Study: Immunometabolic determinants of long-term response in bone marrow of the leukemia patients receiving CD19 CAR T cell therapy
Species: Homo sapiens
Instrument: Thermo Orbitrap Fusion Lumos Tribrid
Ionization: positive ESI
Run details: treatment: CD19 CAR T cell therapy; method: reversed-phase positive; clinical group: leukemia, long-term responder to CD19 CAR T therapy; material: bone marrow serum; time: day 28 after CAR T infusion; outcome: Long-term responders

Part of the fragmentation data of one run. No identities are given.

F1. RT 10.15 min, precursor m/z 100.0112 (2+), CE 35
# above 33% of base peak
43.0177; 55.0540; 72.0805
# 8-33%
42.0337; 44.0211; 44.0493; 58.0285; 58.0650; 72.0442; 82.0648; 83.0124; 83.0853; 178.2898
# below 8%
57.0572

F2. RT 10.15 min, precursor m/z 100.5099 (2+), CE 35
# above 33% of base peak
43.0177; 59.0602; 60.0442
# 8-33%
42.0337; 55.0540; 72.0805; 178.2905
# below 8%
44.0130; 44.0493; 50.7252; 58.0286; 58.0650; 72.0442; 83.0853

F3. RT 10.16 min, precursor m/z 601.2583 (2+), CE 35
# above 33% of base peak
601.2567
# 8-33%
86.0961; 104.1065; 184.0728; 259.0007; 362.1643; 545.2296
# below 8%
178.2851; 255.9533; 315.0272; 333.0374; 341.3039; 542.1843; 571.7213

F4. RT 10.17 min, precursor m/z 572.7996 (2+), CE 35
# above 33% of base peak
104.1068; 184.0732; 544.3387; 601.2569
# 8-33%
86.0963; 526.3282; 545.3419; 572.7991; 600.2587; 602.2577
# below 8%
89.0596; 124.9996; 362.1647; 545.2299

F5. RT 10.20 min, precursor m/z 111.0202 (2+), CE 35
# above 33% of base peak
88.5029; 100.0108; 116.9616
# 8-33%
42.0337; 75.9351; 97.5081; 134.9721
# below 8%
58.9324; 79.4975; 85.9432; 93.9456; 102.9459; 157.9880; 178.2868

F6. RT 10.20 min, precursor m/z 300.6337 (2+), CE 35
# above 33% of base peak
86.0962; 104.1067; 184.0731; 240.0995
# 8-33%
91.0540; 124.9995; 140.9841; 149.6010; 149.6109; 149.6214; 149.6310; 155.0000; 292.1277; 294.1103

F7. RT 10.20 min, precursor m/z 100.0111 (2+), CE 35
# above 33% of base peak
43.0177; 55.0540; 72.0805
# 8-33%
42.0337; 44.0129; 44.0210; 44.0493; 56.0492; 58.0648; 72.0440; 82.0649; 83.0851; 178.2821; 178.2921

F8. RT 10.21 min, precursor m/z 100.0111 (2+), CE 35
# above 33% of base peak
43.0176; 59.0601; 60.0441
# 8-33%
42.0336; 55.0540; 72.0804
# below 8%
44.0129; 44.0493; 50.7252; 58.0286; 72.0441; 77.0414; 178.2826; 178.2924

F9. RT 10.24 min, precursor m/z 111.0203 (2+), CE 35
# above 33% of base peak
42.0337; 88.5030; 100.0110; 116.9617
# 8-33%
75.9352; 97.5083; 134.9723; 157.9884
# below 8%
58.9325; 79.4975; 85.9433; 89.0046; 93.9457; 100.5127

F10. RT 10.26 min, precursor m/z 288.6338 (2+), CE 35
# above 33% of base peak
86.0961; 104.1066; 124.9994; 184.0729; 240.0991
# 8-33%
67.0540; 81.0696; 95.0852; 130.9998; 142.9998; 181.0256; 256.0237; 259.0008; 338.1647

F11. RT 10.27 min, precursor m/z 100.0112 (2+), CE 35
# above 33% of base peak
43.0177; 59.0601; 60.0441
# 8-33%
42.0337; 55.0540; 72.0805; 149.6095; 149.6196
# below 8%
44.0129; 44.0493; 58.0285; 83.0852; 149.5995; 149.6295

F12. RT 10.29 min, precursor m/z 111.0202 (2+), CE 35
# above 33% of base peak
42.0337; 88.5030; 97.5082; 100.0109; 116.9617; 134.9723
# 8-33%
75.9351; 157.9883
# below 8%
58.9324; 79.4975; 85.9433; 91.0055; 93.9457; 115.9639

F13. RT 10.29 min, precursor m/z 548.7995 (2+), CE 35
# above 33% of base peak
104.1068; 184.0732; 520.3387; 577.2568
# 8-33%
86.0963; 338.1649; 502.3283; 521.2300; 521.3418; 548.7991; 576.2581; 578.2570
# below 8%
124.9996; 503.3320

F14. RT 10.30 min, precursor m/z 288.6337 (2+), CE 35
# above 33% of base peak
86.0962; 104.1067; 124.9995; 178.2886; 184.0730; 240.0992
# 8-33%
67.0540; 81.0696; 95.0852; 169.0855; 181.0258; 241.1027; 259.0012; 338.1645

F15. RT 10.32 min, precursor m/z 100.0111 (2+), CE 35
# above 33% of base peak
43.0177; 55.0540; 72.0805; 178.2902
# 8-33%
44.0493; 56.0493; 57.0446; 57.0572; 58.0285; 58.0649; 59.0310; 72.0442; 77.0413; 83.0852

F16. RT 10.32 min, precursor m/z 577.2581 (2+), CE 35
# above 33% of base peak
577.2564
# 8-33%
104.1066; 338.1642; 521.2298
# below 8%
86.0961; 184.0728; 259.0007; 379.0876; 379.5867; 380.0871; 518.1833; 547.2208; 547.7203; 548.2206

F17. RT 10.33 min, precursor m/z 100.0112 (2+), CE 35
# above 33% of base peak
43.0177; 59.0601; 60.0441
# 8-33%
42.0336; 55.0540; 72.0804; 178.2904
# below 8%
44.0129; 44.0493; 56.0493; 58.0285; 58.0650; 70.0649; 77.0414

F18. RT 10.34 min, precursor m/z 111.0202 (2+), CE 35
# above 33% of base peak
42.0337; 88.5030; 97.5082; 100.0109; 116.9617; 134.9723
# 8-33%
75.9351; 157.9883
# below 8%
58.9324; 85.9433; 91.0055; 93.9457; 109.0162; 152.9829

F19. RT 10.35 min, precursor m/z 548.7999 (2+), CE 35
# above 33% of base peak
104.1068; 184.0732; 502.3284; 520.3388; 577.2569
# 8-33%
86.0963; 338.1647; 521.2300; 521.3420; 548.7991; 576.2582; 578.2576
# below 8%
124.9996; 503.3321

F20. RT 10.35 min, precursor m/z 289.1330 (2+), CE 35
# above 33% of base peak
86.0961; 104.1066; 124.9994; 184.0729; 240.0991
# 8-33%
67.0539; 81.0696; 95.0852; 167.0223; 181.0256; 259.0007; 277.0112; 315.0273; 338.1646

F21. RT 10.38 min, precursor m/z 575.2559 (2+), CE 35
# above 33% of base peak
577.2574
# 8-33%
104.1065; 147.0800; 338.1644; 521.2301; 576.7579; 577.7574
# below 8%
86.0960; 148.0833; 178.2863; 184.0728; 259.0007; 405.1519; 518.1835

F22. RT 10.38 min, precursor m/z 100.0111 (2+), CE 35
# above 33% of base peak
43.0177; 55.0540; 72.0805
# 8-33%
42.0337; 44.0129; 44.0493; 55.0177; 56.0492; 58.0286; 58.0649; 72.0442; 77.0414; 83.0853; 178.2911

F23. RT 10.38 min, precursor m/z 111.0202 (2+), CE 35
# above 33% of base peak
88.5028; 100.0108; 116.9615
# 8-33%
42.0336; 75.9350; 97.5081; 134.9720; 157.9879
# below 8%
58.9324; 79.4974; 85.9432; 89.0045; 93.9455; 100.5125

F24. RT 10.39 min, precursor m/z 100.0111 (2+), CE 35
# above 33% of base peak
43.0177; 59.0601; 60.0441
# 8-33%
42.0337; 55.0540; 72.0805
# below 8%
44.0129; 44.0493; 56.0493; 58.0285; 58.0649; 77.0415; 83.0853; 178.2878

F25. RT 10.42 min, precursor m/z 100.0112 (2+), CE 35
# above 33% of base peak
43.0177; 55.0540; 59.0601; 60.0441
# 8-33%
42.0337; 72.0805; 149.6116; 149.6219
# below 8%
44.0493; 58.0285; 83.0853; 149.5919; 149.6015; 149.6315

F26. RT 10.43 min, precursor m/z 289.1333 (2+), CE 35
# above 33% of base peak
86.0961; 104.1066; 124.9994; 149.6149; 184.0730; 240.0991
# 8-33%
67.0540; 81.0695; 95.0852; 149.6048; 149.6251; 181.0257; 259.0009; 338.1646

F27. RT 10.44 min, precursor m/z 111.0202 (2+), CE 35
# above 33% of base peak
42.0337; 88.5029; 97.5082; 100.0109; 116.9617; 134.9723
# 8-33%
75.9351; 157.9883
# below 8%
58.9324; 79.4975; 85.9433; 91.0054; 93.9456; 152.9829

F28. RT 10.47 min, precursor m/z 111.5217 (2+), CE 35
# above 33% of base peak
42.0337; 88.5028; 100.0108; 116.9615
# 8-33%
75.9351; 97.5081; 111.5187; 134.9720; 157.9880
# below 8%
58.9324; 79.4974; 85.9432; 89.0045; 93.9456

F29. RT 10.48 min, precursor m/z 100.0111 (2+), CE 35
# above 33% of base peak
43.0177; 55.0540; 72.0805
# 8-33%
42.0336; 44.0493; 58.0649; 72.0442; 77.0414; 83.0852
# below 8%
44.0130; 57.0571; 58.0285; 70.0650; 178.2917

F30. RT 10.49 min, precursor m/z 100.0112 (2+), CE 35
# above 33% of base peak
43.0177; 55.0540; 59.0601; 60.0441
# 8-33%
42.0337; 72.0805; 178.2850
# below 8%
44.0493; 58.0285; 58.0649; 72.0442; 77.0415; 83.0852; 178.2948

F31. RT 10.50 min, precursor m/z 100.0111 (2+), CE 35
# above 33% of base peak
43.0177; 55.0540; 59.0601; 60.0441
# 8-33%
42.0337; 44.0493; 72.0805; 178.2889
# below 8%
57.0571; 58.0285; 58.0649; 70.0648; 77.0414; 83.0852

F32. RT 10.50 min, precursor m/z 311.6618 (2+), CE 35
# above 33% of base peak
95.0850; 109.1009; 149.5948; 149.6045; 149.6145; 149.6248; 201.0460; 219.0565
# 8-33%
69.0696; 104.1067; 123.0800; 123.1162; 149.6345; 240.0996

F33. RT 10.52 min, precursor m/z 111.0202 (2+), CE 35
# above 33% of base peak
42.0337; 88.5029; 97.5082; 100.0109; 116.9617; 134.9722
# 8-33%
75.9351; 157.9882
# below 8%
58.9324; 79.4975; 85.9433; 91.0055; 93.9456; 117.9695

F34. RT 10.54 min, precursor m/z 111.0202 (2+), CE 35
# above 33% of base peak
42.0337; 88.5030; 100.0109; 116.9617
# 8-33%
75.9351; 97.5082; 134.9723; 157.9883
# below 8%
58.9324; 85.9433; 89.0046; 93.9457; 100.5126; 178.2893

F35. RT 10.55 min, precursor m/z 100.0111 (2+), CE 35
# above 33% of base peak
55.0540; 72.0804
# 8-33%
43.0177; 44.0129; 44.0493; 56.0492; 57.0571; 58.0285; 58.0649; 70.0648; 77.0414; 83.0853; 178.2890
# below 8%
42.0337

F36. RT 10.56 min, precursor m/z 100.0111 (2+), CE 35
# above 33% of base peak
43.0177; 55.0540; 59.0601; 60.0441
# 8-33%
42.0336; 72.0805
# below 8%
44.0493; 58.0648; 72.0441; 77.0414; 83.0852; 178.2851

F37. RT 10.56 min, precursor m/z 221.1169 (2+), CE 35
# above 33% of base peak
119.0851; 150.0991; 178.2858; 221.1167
# 8-33%
95.0852; 105.0695; 109.0645; 121.1008; 123.0800; 133.1008; 163.1115; 167.9821; 175.1112; 190.9980

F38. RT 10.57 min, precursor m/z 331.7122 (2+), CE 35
# above 33% of base peak
95.0852; 240.0993; 256.0240; 259.0011; 291.1481; 314.0296; 315.0279
# 8-33%
71.0852; 81.0695; 86.0961; 104.1066; 167.0224; 169.0854; 184.0730

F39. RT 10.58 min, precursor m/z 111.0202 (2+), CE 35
# above 33% of base peak
42.0337; 88.5030; 97.5083; 100.0110; 116.9617; 134.9723
# 8-33%
75.9352; 157.9883
# below 8%
58.9324; 79.4975; 85.9433; 91.0055; 93.9457; 178.2860

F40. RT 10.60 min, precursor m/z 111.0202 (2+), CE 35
# above 33% of base peak
42.0337; 88.5030; 100.0110; 116.9617
# 8-33%
75.9352; 97.5083; 134.9723; 157.9884
# below 8%
58.9325; 79.4975; 85.9433; 89.0046; 93.9457; 178.2882

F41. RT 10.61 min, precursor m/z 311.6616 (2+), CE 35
# above 33% of base peak
95.0852; 109.1007; 123.0802; 178.2918; 219.0566
# 8-33%
69.0696; 97.0645; 105.0695; 109.0645; 121.1009; 178.2820; 184.0733; 201.0457; 240.0992

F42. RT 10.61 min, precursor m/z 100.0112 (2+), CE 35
# above 33% of base peak
55.0540; 72.0805
# 8-33%
42.0337; 43.0177; 44.0493; 58.0285; 58.0649; 70.0648; 77.0415
# below 8%
44.0130; 57.0571; 59.0309; 83.0852; 178.2919

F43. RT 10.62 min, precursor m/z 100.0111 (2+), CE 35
# above 33% of base peak
43.0177; 55.0540; 59.0601; 60.0442
# 8-33%
42.0337; 44.0493; 72.0805
# below 8%
44.0130; 58.0285; 58.0649; 59.0310; 70.0649; 77.0414; 83.0853

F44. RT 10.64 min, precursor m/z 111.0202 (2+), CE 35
# above 33% of base peak
42.0337; 88.5029; 100.0109; 116.9616
# 8-33%
75.9351; 97.5081; 134.9721; 157.9880
# below 8%
58.9324; 79.4975; 85.9433; 89.0045; 93.9456; 100.5125

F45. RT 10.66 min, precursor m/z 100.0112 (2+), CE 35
# above 33% of base peak
43.0177; 55.0540; 59.0601; 60.0441
# 8-33%
42.0336; 44.0493; 72.0805; 149.6005; 149.6105; 149.6210
# below 8%
58.0649; 77.0415; 83.0852; 149.6306

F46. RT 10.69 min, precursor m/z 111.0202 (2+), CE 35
# above 33% of base peak
88.5029; 100.0108; 116.9616
# 8-33%
42.0337; 75.9351; 97.5081; 134.9721; 157.9880
# below 8%
58.9324; 85.9432; 91.0054; 93.9456; 178.2834; 178.2935

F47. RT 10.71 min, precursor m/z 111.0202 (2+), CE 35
# above 33% of base peak
42.0337; 88.5029; 100.0109; 116.9616
# 8-33%
75.9351; 97.5081; 134.9721
# below 8%
58.9324; 79.4974; 85.9432; 89.0046; 93.9456; 149.6180; 157.9881

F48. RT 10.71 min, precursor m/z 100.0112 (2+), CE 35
# above 33% of base peak
55.0540; 72.0805
# 8-33%
42.0337; 43.0177; 44.0493; 58.0649; 70.0649; 77.0414; 83.0852
# below 8%
56.0493; 57.0570; 58.0285; 61.0101; 82.0647

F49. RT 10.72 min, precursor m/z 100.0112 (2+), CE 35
# above 33% of base peak
43.0177; 55.0540; 59.0601; 60.0441
# 8-33%
42.0337; 44.0493; 72.0805; 178.2915
# below 8%
56.0493; 58.0285; 58.0649; 70.0648; 77.0415; 83.0853

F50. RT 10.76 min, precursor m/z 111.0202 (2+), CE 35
# above 33% of base peak
88.5028; 100.0108; 116.9615
# 8-33%
42.0337; 75.9351; 97.5081; 134.9720; 157.9880
# below 8%
58.9324; 79.4974; 85.9432; 93.9455; 178.2836

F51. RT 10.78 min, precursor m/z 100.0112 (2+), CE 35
# above 33% of base peak
55.0540; 72.0805
# 8-33%
43.0177; 44.0493; 58.0649; 70.0648; 83.0852
# below 8%
41.0384; 42.0336; 57.0571; 58.0287; 72.0442; 77.0414; 85.0883

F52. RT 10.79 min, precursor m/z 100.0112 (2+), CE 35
# above 33% of base peak
43.0177; 55.0540; 59.0601; 60.0441
# 8-33%
42.0336; 44.0493; 72.0805
# below 8%
44.0210; 57.0570; 58.0285; 58.0649; 59.0309; 70.0647; 83.0852

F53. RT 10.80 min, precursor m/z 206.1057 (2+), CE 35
# above 33% of base peak
115.9637
# 8-33%
98.9608; 116.9715; 133.9742; 141.9820; 149.5909; 149.6001; 149.6099; 149.6204; 149.6303; 164.9979; 165.9906
# below 8%
149.6395; 165.1129

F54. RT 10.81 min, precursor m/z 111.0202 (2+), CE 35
# above 33% of base peak
42.0337; 88.5030; 97.5082; 100.0109; 116.9617; 134.9723
# 8-33%
75.9351; 157.9883
# below 8%
58.9325; 79.4975; 85.9433; 91.0054; 93.9456; 178.2867

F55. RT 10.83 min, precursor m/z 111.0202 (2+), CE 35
# above 33% of base peak
42.0337; 88.5029; 100.0109; 116.9617
# 8-33%
75.9351; 97.5082; 134.9722; 157.9883
# below 8%
58.9324; 79.4976; 85.9433; 89.0046; 93.9456; 100.5126

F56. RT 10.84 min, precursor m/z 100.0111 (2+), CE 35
# above 33% of base peak
43.0177; 55.0540; 72.0805
# 8-33%
44.0493; 57.0570; 58.0649; 70.0648; 83.0852
# below 8%
42.0336; 53.0384; 56.0492; 75.0260; 77.0415; 178.2866

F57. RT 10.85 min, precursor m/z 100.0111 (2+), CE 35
# above 33% of base peak
43.0178; 55.0541; 59.0603; 60.0443
# 8-33%
42.0338; 44.0494; 72.0807
# below 8%
57.0572; 58.0287; 58.0650; 70.0650; 77.0417; 83.0854; 178.2899

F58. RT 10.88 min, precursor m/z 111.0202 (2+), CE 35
# above 33% of base peak
42.0336; 88.5028; 97.5081; 100.0108; 116.9615; 134.9720
# 8-33%
75.9350; 157.9879
# below 8%
58.9324; 79.4974; 85.9432; 91.0052; 93.9455; 117.9693

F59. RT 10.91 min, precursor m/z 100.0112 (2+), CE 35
# above 33% of base peak
55.0540; 72.0805
# 8-33%
42.0336; 43.0177; 44.0493; 56.0492; 57.0570; 58.0649; 70.0648; 72.0680; 83.0852; 178.2902
# below 8%
77.0414; 82.0648

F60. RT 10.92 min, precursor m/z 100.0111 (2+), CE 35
# above 33% of base peak
43.0177; 55.0540; 59.0601; 60.0441
# 8-33%
42.0337; 44.0493; 72.0805
# below 8%
44.0129; 58.0285; 58.0649; 70.0648; 83.0852; 178.2832; 178.2932

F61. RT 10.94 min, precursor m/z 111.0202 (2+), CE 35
# above 33% of base peak
42.0337; 88.5029; 97.5082; 100.0109; 116.9617; 134.9723
# 8-33%
75.9351; 157.9883
# below 8%
58.9324; 79.4975; 85.9433; 91.0054; 93.9457; 117.9695

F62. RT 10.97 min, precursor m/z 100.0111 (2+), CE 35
# above 33% of base peak
55.0540; 72.0805
# 8-33%
42.0337; 43.0177; 44.0493; 56.0492; 57.0570; 58.0648; 83.0852; 178.2917
# below 8%
58.0523; 70.0648; 72.0679; 82.0648

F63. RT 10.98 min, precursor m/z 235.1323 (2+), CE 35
# above 33% of base peak
86.0961
# below 8%
57.0696; 95.0851; 107.0851; 119.0851; 133.1007; 149.6038; 149.6138; 149.6241; 151.0622; 166.0857; 175.1114; 194.1169; 235.1320

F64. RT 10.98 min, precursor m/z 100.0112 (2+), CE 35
# above 33% of base peak
43.0177; 55.0540; 59.0601; 60.0441
# 8-33%
42.0336; 44.0493; 72.0804; 178.2845
# below 8%
44.0129; 56.0492; 57.0570; 70.0648; 83.0851; 178.2944

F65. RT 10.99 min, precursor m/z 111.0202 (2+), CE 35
# above 33% of base peak
42.0337; 88.5029; 97.5082; 100.0109; 116.9617; 134.9723; 157.9883
# 8-33%
75.9351
# below 8%
43.0177; 58.9324; 79.4975; 91.0054; 93.9457; 109.0162

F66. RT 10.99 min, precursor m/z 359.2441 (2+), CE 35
# above 33% of base peak
71.0852; 81.0695; 85.1008; 95.0851; 109.1007; 167.9821; 239.2364; 240.1288; 240.6284; 241.0212; 241.1275; 242.0191; 406.2122; 462.2385

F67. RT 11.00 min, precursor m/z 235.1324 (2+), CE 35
# above 33% of base peak
86.0961; 87.0994; 150.9895; 166.9843; 194.9793
# 8-33%
58.0649; 66.4438; 91.2144; 100.8419; 167.9818; 176.1066; 178.2869; 218.1540; 256.2679

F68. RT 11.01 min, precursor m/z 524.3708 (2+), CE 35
# above 33% of base peak
104.1069; 184.0732; 524.3702
# 8-33%
86.0963; 506.3596
# below 8%
124.9997; 341.3047

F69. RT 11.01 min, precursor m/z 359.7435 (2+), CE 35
# above 33% of base peak
71.0852; 81.0696; 95.0851; 97.0645; 109.1009; 113.0595; 115.0750; 123.0800; 240.6290; 242.0192; 406.2131
# 8-33%
69.0695; 137.0955; 178.2852

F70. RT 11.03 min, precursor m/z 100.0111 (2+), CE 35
# above 33% of base peak
55.0540; 72.0805
# 8-33%
42.0337; 43.0177; 44.0493; 57.0570; 58.0649; 70.0648; 83.0852; 178.2866
# below 8%
44.0129; 56.0492; 72.0441; 82.0649

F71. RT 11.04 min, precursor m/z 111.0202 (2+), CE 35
# above 33% of base peak
42.0337; 88.5030; 97.5082; 100.0109; 116.9617; 134.9723
# 8-33%
75.9351; 157.9883
# below 8%
43.0177; 58.9324; 79.4975; 85.9434; 91.0055; 93.9457

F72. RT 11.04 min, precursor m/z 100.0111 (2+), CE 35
# above 33% of base peak
43.0177; 55.0540; 59.0601; 60.0441
# 8-33%
42.0337; 72.0805
# below 8%
44.0129; 44.0493; 56.0492; 57.0570; 58.0649; 70.0648; 83.0852; 178.2862

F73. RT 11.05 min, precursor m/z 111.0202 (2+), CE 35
# above 33% of base peak
42.0337; 88.5029; 97.5082; 100.0109; 116.9617; 134.9722
# 8-33%
75.9351; 157.9883
# below 8%
58.9324; 79.4975; 89.0046; 91.0055; 93.9456; 100.5126

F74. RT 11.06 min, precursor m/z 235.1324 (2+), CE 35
# above 33% of base peak
86.0961
# 8-33%
194.1170
# below 8%
57.0697; 81.0696; 95.0850; 107.0852; 109.1009; 113.0593; 119.0852; 167.9823; 170.9777; 175.1117; 190.9981; 235.1315

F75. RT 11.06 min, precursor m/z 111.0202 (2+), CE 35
# above 33% of base peak
88.5028; 100.0108; 116.9615
# 8-33%
42.0336; 75.9350; 97.5081; 134.9720; 157.9879
# below 8%
58.9324; 89.0045; 93.9456; 100.5125; 149.6124; 149.6225

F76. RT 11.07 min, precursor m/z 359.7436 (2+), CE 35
# above 33% of base peak
81.0697; 95.0852; 97.0644; 99.0437; 109.0646; 109.1008; 113.0592; 115.0752; 121.1010; 123.0802; 139.0751; 169.0853; 178.2891; 406.2111

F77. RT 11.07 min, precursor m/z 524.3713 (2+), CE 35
# above 33% of base peak
104.1069; 184.0733; 524.3703
# 8-33%
86.0964; 95.0854; 313.2738; 359.2440; 359.7441; 406.2127; 506.3595
# below 8%
239.2370; 332.1756; 360.2430; 388.2020

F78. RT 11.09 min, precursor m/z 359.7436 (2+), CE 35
# above 33% of base peak
99.0440; 178.2859; 178.8265; 254.9415; 522.8644
# 8-33%
109.2946; 139.7229

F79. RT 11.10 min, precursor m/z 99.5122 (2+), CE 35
# above 33% of base peak
55.0540; 72.0805
# 8-33%
43.0177; 44.0493; 58.0649; 70.0648; 83.0852
# below 8%
41.0384; 42.0337; 50.7251; 53.0384; 57.0571; 77.0414; 178.2915

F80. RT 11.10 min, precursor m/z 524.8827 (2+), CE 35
# above 33% of base peak
95.0854; 104.1068; 184.0731; 313.2734; 314.2769; 360.2427; 360.7438; 406.2122; 407.2126
# 8-33%
81.0697; 109.1010; 239.2367; 359.7438; 481.2487

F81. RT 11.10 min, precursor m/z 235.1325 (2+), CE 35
# above 33% of base peak
150.9895; 166.9844; 178.2863; 194.9793
# 8-33%
66.7748; 72.9580; 86.0962; 118.9638; 167.9826; 190.0007; 190.9984; 294.1363; 339.3563; 353.1999

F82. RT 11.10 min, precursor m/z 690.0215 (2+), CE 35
# above 33% of base peak
313.2730; 359.2432; 359.7434; 360.2423; 406.2119; 718.4777
# 8-33%
95.0851; 239.2365; 331.2833; 332.1748; 388.2014; 405.2134; 700.4668; 719.4792

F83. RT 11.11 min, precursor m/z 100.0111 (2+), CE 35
# above 33% of base peak
42.0337; 43.0177; 55.0540; 59.0601; 60.0442
# 8-33%
44.0493; 72.0805
# below 8%
44.0129; 56.0493; 58.0649; 70.0648; 83.0852; 85.0884; 178.2934

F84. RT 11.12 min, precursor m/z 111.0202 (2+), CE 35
# above 33% of base peak
42.0337; 88.5030; 97.5082; 100.0109; 116.9617; 134.9723
# 8-33%
75.9352; 157.9883
# below 8%
58.9324; 70.0649; 79.4976; 85.9433; 91.0054; 93.9457

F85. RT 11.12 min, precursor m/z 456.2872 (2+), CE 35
# above 33% of base peak
109.1008; 313.2735; 506.3599; 581.2889
# 8-33%
86.0961; 95.0851; 104.1066; 149.6145; 184.0729; 240.0989; 314.2770; 388.2014; 507.3633; 525.2621

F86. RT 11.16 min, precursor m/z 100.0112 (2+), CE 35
# above 33% of base peak
55.0540; 72.0805
# 8-33%
43.0177; 44.0493; 70.0648; 83.0852
# below 8%
41.0384; 42.0337; 56.0493; 57.0570; 58.0285; 58.0649; 77.0415; 178.2896

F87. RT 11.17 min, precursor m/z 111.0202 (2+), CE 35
# above 33% of base peak
42.0337; 88.5029; 97.5082; 100.0109; 116.9617; 134.9722
# 8-33%
75.9351; 157.9882
# below 8%
43.0177; 58.9324; 79.4974; 85.9433; 91.0055; 93.9456

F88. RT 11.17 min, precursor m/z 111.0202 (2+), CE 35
# above 33% of base peak
42.0337; 88.5029; 100.0109; 116.9617; 134.9723
# 8-33%
75.9351; 97.5082; 157.9883
# below 8%
58.9324; 79.4975; 89.0046; 91.0055; 93.9457; 100.5126

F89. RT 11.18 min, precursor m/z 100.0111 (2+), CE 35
# above 33% of base peak
43.0177; 55.0540; 59.0601
# 8-33%
42.0337; 44.0493; 60.0441; 72.0805
# below 8%
44.0130; 57.0570; 58.0649; 70.0649; 72.0678; 83.0852; 178.2860

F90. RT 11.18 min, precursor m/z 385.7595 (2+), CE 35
# above 33% of base peak
81.0696; 83.0852; 95.0852; 97.0645; 109.1008; 121.1008; 265.2521; 339.2887; 340.1800; 344.1391; 358.1906; 414.2173
# 8-33%
123.0801; 190.0033

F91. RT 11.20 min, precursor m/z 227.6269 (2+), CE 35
# above 33% of base peak
100.9667; 119.9748; 144.9565
# 8-33%
59.9403; 101.9642; 116.9616; 117.9695; 118.9671; 118.9772; 141.9831; 142.9909; 145.9541; 162.9670; 163.9646
